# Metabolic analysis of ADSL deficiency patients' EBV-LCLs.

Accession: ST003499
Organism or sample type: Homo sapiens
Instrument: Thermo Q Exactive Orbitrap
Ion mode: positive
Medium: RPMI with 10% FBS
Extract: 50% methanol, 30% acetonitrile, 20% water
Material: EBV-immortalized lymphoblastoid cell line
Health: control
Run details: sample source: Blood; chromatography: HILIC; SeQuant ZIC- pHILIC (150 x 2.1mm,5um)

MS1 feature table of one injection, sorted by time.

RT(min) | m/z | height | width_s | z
21.22 | 195.138 | 8.3e4 | 57 | -
21.24 | 344.035 | 5.0e5 | 254 | -
21.24 | 452.395 | 3.1e5 | 14 | 1
21.24 | 380.337 | 2.1e5 | 15 | -
21.24 | 223.133 | 1.1e5 | 36 | -
21.24 | 151.112 | 9.6e4 | 68 | -
21.24 | 401.248 | 9.2e4 | 26 | -
21.24 | 409.372 | 8.6e4 | 9 | -
21.24 | 156.113 | 8.3e4 | 56 | -
21.24 | 267.172 | 8.1e4 | 19 | -
21.26 | 394.353 | 4.6e5 | 15 | 1
21.26 | 197.117 | 2.7e5 | 43 | -
21.26 | 288.253 | 2.7e5 | 14 | -
21.26 | 177.055 | 1.7e5 | 65 | -
21.26 | 336.311 | 1.4e5 | 18 | -
21.26 | 130.967 | 1.4e5 | 48 | -
21.26 | 225.148 | 1.3e5 | 38 | -
21.26 | 282.170 | 1.3e5 | 38 | -
21.26 | 235.169 | 1.2e5 | 52 | -
21.26 | 237.148 | 1.1e5 | 62 | -
21.26 | 89.060 | 1.0e5 | 60 | -
21.26 | 235.137 | 9.8e4 | 20 | -
21.26 | 209.165 | 9.6e4 | 23 | -
21.26 | 156.066 | 9.4e4 | 46 | -
21.26 | 123.081 | 9.2e4 | 25 | -
21.28 | 181.122 | 1.7e5 | 41 | -
21.28 | 218.110 | 1.5e5 | 273 | -
21.28 | 224.165 | 1.3e5 | 24 | -
21.28 | 233.154 | 1.0e5 | 31 | -
21.28 | 141.091 | 8.8e4 | 105 | -
21.28 | 223.169 | 8.7e4 | 40 | -
21.28 | 124.076 | 8.2e4 | 115 | -
21.30 | 350.326 | 3.6e5 | 14 | 1
21.30 | 408.368 | 3.1e5 | 15 | -
21.30 | 247.227 | 9.7e4 | 26 | -
21.30 | 230.248 | 8.8e4 | 15 | -
21.30 | 207.138 | 8.5e4 | 60 | -
21.30 | 154.044 | 8.5e4 | 23 | -
21.30 | 238.180 | 8.3e4 | 38 | -
21.30 | 125.096 | 8.1e4 | 34 | -
